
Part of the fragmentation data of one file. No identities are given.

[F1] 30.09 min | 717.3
175.1 132
177.1 108
203.1 243
221.1 291
241.1 681
242.1 140
259.1 815
260.1 168
297.1 102
311.1 131
311.1 132
313.1 107
313.1 112
327.2 144
337.1 259
353.2 154
363.2 415
364.2 108
379.2 131
381.2 452
382.2 127
397.2 280
429.1 154
445.2 113
485.2 144
487.2 121
503.2 155
525.2 163
543.2 161
663.3 999
664.3 443
665.3 175
681.3 758
682.3 365
683.3 116
699.3 112
